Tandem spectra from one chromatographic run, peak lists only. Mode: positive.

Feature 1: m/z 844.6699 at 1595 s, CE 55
strong: [100.0357 279.8055 572.5284 576.9174]

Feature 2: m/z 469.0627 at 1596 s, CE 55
strong: [57.0495 92.9764 109.0927 180.8436 220.7531 335.1606 371.0931]

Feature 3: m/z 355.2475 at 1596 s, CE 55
strong: [70.0572 79.1085 146.0413 223.7437 255.1496]

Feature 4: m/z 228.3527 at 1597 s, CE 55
strong: [50.7913 55.7971 58.2646 66.3096 78.2906 86.0088 145.7171 192.0489 224.8873]

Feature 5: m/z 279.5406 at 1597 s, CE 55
strong: [53.2043 68.5410 68.7319 71.3396 72.2135 89.0527 110.5765 272.0813]

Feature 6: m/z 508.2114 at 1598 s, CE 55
strong: [51.3838 53.2056 55.3999 212.3397 233.3092 367.1962 416.6997]

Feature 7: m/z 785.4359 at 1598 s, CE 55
strong: [57.3364 60.3653 65.2778 90.7339 169.1153 290.8235 398.2110]

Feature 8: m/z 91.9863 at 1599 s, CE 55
strong: [50.6497 52.0906 61.8433 69.9069 75.3814]

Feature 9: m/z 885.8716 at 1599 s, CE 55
strong: [83.0261 335.2888 426.8375 440.1042]

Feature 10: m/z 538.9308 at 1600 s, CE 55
strong: [51.5747 52.5081 56.4116 60.6097 83.5495 86.3728 98.7861 295.5660]

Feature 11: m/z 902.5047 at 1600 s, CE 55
strong: [117.0897 153.9581 161.9528 866.8096]

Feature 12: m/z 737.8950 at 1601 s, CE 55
strong: [58.0095 132.8587 159.8780 187.9698 634.0541]

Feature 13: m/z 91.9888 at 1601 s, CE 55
strong: [68.9548 77.9899 79.2844]

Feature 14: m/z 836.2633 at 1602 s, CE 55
strong: [61.8967 102.0728 155.1518 180.9215 223.1386 362.9545 422.1540 636.2511 692.5461]

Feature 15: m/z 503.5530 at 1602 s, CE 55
strong: [56.3875 132.7434 169.3715 357.1063 381.6183]

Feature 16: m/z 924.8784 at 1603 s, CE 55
strong: [107.0241 281.1069 319.2394 405.3620 407.7946 688.9946]

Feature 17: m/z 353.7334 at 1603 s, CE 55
strong: [51.5390 53.4007 54.6833 81.2816 90.6470 137.0220 259.1843]

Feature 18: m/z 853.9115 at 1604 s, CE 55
strong: [69.7921 69.8886 80.7058 92.6339 133.7355 649.4120]

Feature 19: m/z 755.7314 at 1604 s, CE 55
strong: [62.0613 88.9012 229.7645 490.7257]

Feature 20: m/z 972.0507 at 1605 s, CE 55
strong: [67.9531 71.4065 78.1203 794.8205]

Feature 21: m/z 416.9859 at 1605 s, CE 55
strong: [63.1974 148.0057 260.6930 280.1836 330.2520]

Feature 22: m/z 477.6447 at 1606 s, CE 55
strong: [65.2370 147.5309 236.0533 453.5850]

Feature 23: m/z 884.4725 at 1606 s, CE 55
strong: [61.4468 75.2844 89.2400 91.7032 125.2465 196.9180 420.4595 640.6636]

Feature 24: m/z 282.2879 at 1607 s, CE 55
strong: [89.4022 106.9107 154.3111]

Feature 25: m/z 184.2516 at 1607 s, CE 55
strong: [60.3209 61.8042 75.2898 101.4474 118.5579]

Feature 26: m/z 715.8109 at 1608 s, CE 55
strong: [96.9769 197.9510 376.3866 659.9923]

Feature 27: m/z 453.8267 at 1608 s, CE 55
strong: [122.9212 137.9783 253.1676 402.1288]

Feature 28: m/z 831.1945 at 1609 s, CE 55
strong: [71.9291 354.0342 578.8798 622.8214 643.3804 689.6116]

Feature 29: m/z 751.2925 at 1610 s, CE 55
strong: [135.0765 173.2245 412.3452 536.9536 621.2150]

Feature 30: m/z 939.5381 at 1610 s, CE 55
strong: [73.5432 79.3264 112.3445 211.9601 239.8622 772.1043]

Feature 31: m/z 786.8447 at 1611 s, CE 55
strong: [160.1397 202.0729 255.8703 276.0922 391.3679 535.8919]

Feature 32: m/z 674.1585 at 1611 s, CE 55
strong: [52.9089 54.1992 55.3968 58.5632 103.3630 115.1343 116.2019 185.5749 191.4706]

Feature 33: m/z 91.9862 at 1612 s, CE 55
strong: [71.2670]

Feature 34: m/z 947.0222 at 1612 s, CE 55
strong: [73.8159 81.6601 110.2795 161.5731 287.2066 422.0268 464.8246]

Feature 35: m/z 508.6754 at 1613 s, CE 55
strong: [51.7292 57.2662 62.7105 64.6561 70.3934 71.4479 73.8651 86.3652 91.3344 97.2633 143.6101 189.2817 189.7450 215.2110 330.3481]

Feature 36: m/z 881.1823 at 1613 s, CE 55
strong: [163.8846 258.2125 358.7295 454.4213 779.5610]

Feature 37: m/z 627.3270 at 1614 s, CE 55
strong: [100.9127 139.9403 175.9669 260.1636 278.7166 387.2790 394.4096 604.0062]

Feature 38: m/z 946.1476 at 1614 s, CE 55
strong: [67.1418 70.9378 86.2919 182.5202 282.7085]

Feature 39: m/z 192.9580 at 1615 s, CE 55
strong: [50.7977 51.5388 51.6579 55.4559 65.5026 73.9043 82.7568 93.9886 95.0786 95.6821 96.6698 98.5538 103.8252 132.4097]

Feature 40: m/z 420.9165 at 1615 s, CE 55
strong: [143.8228 262.1853 392.6620 404.4630]

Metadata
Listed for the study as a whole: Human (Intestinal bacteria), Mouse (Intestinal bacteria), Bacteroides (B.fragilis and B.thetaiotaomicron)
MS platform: Thermo Q-Exactive HF
This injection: material: microbial cells; treatment: 13C-labelled inulin tracer; time: 24 h; method: Fmoc-derivatization-LC-HRMS; sample source: mouse feces
Project: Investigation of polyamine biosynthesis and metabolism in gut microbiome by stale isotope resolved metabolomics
